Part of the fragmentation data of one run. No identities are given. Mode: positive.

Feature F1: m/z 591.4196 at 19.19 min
idx,m/z,intensità
1,52.994,0.06
2,158.963,0.07
3,177.123,0.07
4,202.099,0.06
5,218.149,0.05
6,262.994,0.05
7,263.920,0.05
8,283.265,0.08
9,290.940,0.06
10,295.132,0.06
11,304.830,0.06
12,307.846,0.05
13,312.102,0.05
14,323.298,0.05
15,335.175,0.07
16,368.935,0.05
17,376.931,0.06
18,410.754,0.05
19,425.192,0.18
20,427.173,0.06
21,509.929,0.05
22,522.779,0.05
23,588.563,0.07
24,589.312,0.07
25,589.378,0.06
26,589.428,0.09
27,589.564,0.08
28,591.419,1.00

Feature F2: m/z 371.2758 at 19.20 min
idx,m/z,intensità
1,93.075,0.06
2,101.060,0.07
3,108.093,0.08
4,111.043,0.09
5,119.024,0.07
6,124.083,0.07
7,128.999,0.07
8,131.928,0.07
9,160.854,0.07
10,161.136,0.07
11,172.992,0.06
12,173.869,0.06
13,174.100,0.07
14,175.013,0.07
15,190.919,0.07
16,207.120,0.07
17,208.885,0.07
18,232.161,0.07
19,256.119,0.07
20,268.261,0.07
21,268.803,0.08
22,288.004,0.07
23,306.102,0.07
24,314.922,0.07
25,348.734,0.07
26,369.370,0.07
27,369.428,0.10
28,371.277,1.00

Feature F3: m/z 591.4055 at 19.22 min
idx,m/z,intensità
1,136.074,0.06
2,139.110,0.05
3,142.948,0.05
4,144.074,0.06
5,155.078,0.05
6,168.050,0.07
7,246.237,0.05
8,256.989,0.05
9,287.131,0.05
10,293.816,0.06
11,317.169,0.07
12,334.164,0.05
13,341.041,0.05
14,342.184,0.05
15,375.198,0.06
16,395.299,0.05
17,406.126,0.06
18,425.180,0.32
19,425.241,0.05
20,441.119,0.05
21,473.956,0.05
22,502.293,0.06
23,517.098,0.05
24,528.131,0.06
25,534.822,0.08
26,543.430,0.05
27,543.518,0.05
28,591.405,1.00

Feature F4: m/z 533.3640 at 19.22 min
idx,m/z,intensità
1,101.980,0.05
2,121.032,0.05
3,166.089,0.06
4,177.163,0.05
5,242.066,0.05
6,265.895,0.08
7,280.891,0.05
8,280.994,0.05
9,291.809,0.06
10,316.886,0.05
11,318.794,0.12
12,332.690,0.06
13,344.180,0.05
14,365.122,0.06
15,365.161,0.07
16,380.753,0.05
17,381.155,0.08
18,382.811,0.05
19,391.427,0.05
20,397.796,0.06
21,410.746,0.06
22,421.067,0.05
23,450.057,0.05
24,453.005,0.06
25,478.367,0.06
26,483.760,0.05
27,510.659,0.06
28,533.363,1.00

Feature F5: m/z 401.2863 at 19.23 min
idx,m/z,intensità
1,113.965,0.08
2,115.961,0.41
3,117.961,0.30
4,121.956,0.10
5,159.967,0.12
6,169.933,0.07
7,176.987,0.09
8,177.137,0.07
9,187.156,0.08
10,209.944,0.08
11,229.919,0.12
12,240.877,0.11
13,243.944,0.08
14,247.926,0.08
15,249.106,0.08
16,274.929,0.09
17,311.949,0.15
18,318.987,0.08
19,325.848,0.07
20,329.966,0.10
21,331.952,0.09
22,333.198,0.07
23,333.950,0.10
24,353.958,0.19
25,373.962,0.10
26,395.963,0.13
27,399.231,0.10
28,401.285,1.00

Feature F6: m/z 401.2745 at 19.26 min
idx,m/z,intensità
1,113.960,0.08
2,115.958,0.51
3,116.956,0.12
4,117.956,0.26
5,133.966,0.15
6,156.983,0.09
7,161.958,0.09
8,173.864,0.08
9,186.012,0.10
10,224.854,0.13
11,229.913,0.09
12,239.065,0.08
13,247.924,0.12
14,266.921,0.09
15,286.964,0.12
16,287.949,0.13
17,290.924,0.08
18,331.950,0.11
19,339.972,0.10
20,351.950,0.09
21,353.948,0.12
22,355.929,0.09
23,373.956,0.11
24,375.942,0.08
25,393.959,0.23
26,397.950,0.09
27,399.254,0.09
28,401.275,1.00

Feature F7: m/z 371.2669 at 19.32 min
idx,m/z,intensità
1,99.963,0.08
2,109.098,0.08
3,111.044,0.09
4,127.992,0.08
5,137.125,0.09
6,142.083,0.08
7,148.061,0.08
8,154.004,0.10
9,155.981,0.09
10,160.976,0.11
11,169.994,0.09
12,177.977,0.10
13,189.866,0.08
14,201.863,0.09
15,207.958,0.08
16,217.861,0.10
17,218.879,0.08
18,227.050,0.09
19,235.053,0.09
20,237.994,0.09
21,255.099,0.09
22,269.820,0.08
23,280.825,0.13
24,307.790,0.08
25,307.967,0.09
26,324.317,0.11
27,369.420,0.09
28,371.266,1.00

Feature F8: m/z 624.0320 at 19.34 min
idx,m/z,intensità
1,393.969,0.04
2,413.977,0.03
3,415.973,0.02
4,455.989,0.03
5,475.992,0.05
6,477.987,0.05
7,540.005,0.14
8,541.011,0.03
9,558.015,0.05
10,622.029,1.00
11,624.031,0.03

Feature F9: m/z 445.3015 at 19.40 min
idx,m/z,intensità
1,100.966,0.07
2,141.955,0.07
3,142.999,0.06
4,170.877,0.07
5,171.873,0.06
6,187.057,0.07
7,196.083,0.06
8,205.983,0.06
9,207.111,0.06
10,213.790,0.07
11,218.997,0.07
12,219.934,0.07
13,221.993,0.08
14,222.984,0.06
15,226.174,0.06
16,238.916,0.06
17,248.025,0.07
18,272.197,0.07
19,276.140,0.07
20,277.049,0.08
21,277.104,0.09
22,278.099,0.06
23,288.789,0.07
24,293.097,0.12
25,339.135,0.09
26,398.986,0.09
27,443.293,0.17
28,445.301,1.00

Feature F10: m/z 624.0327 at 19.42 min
idx,m/z,intensità
1,393.970,0.04
2,415.973,0.02
3,455.987,0.03
4,475.992,0.04
5,477.988,0.06
6,540.005,0.16
7,558.016,0.03
8,622.029,1.00
9,624.034,0.02

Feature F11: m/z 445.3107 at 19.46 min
idx,m/z,intensità
1,105.070,0.10
2,107.088,0.10
3,150.934,0.10
4,183.918,0.11
5,216.018,0.09
6,240.873,0.11
7,244.866,0.11
8,252.907,0.10
9,254.963,0.10
10,266.887,0.11
11,268.895,0.11
12,293.103,0.10
13,299.148,0.12
14,309.820,0.11
15,321.000,0.12
16,321.763,0.09
17,334.277,0.09
18,346.067,0.10
19,346.315,0.11
20,362.816,0.13
21,364.748,0.10
22,374.772,0.10
23,378.804,0.10
24,384.119,0.09
25,388.307,0.11
26,429.676,0.11
27,443.303,0.13
28,445.314,1.00

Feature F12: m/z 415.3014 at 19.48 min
idx,m/z,intensità
1,97.966,0.05
2,125.980,0.06
3,133.926,0.06
4,139.023,0.06
5,142.008,0.06
6,142.988,0.06
7,143.852,0.06
8,183.021,0.05
9,188.900,0.06
10,226.900,0.06
11,232.995,0.06
12,238.068,0.06
13,240.889,0.06
14,249.077,0.17
15,255.814,0.06
16,277.850,0.06
17,290.794,0.06
18,299.898,0.06
19,302.869,0.06
20,310.986,0.07
21,319.382,0.06
22,328.065,0.06
23,334.291,0.07
24,339.190,0.06
25,340.689,0.07
26,351.815,0.07
27,413.376,0.06
28,415.302,1.00

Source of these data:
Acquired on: maXis
Run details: method: organic extract, maXis; run type: blank
Title: Human dataset
Repository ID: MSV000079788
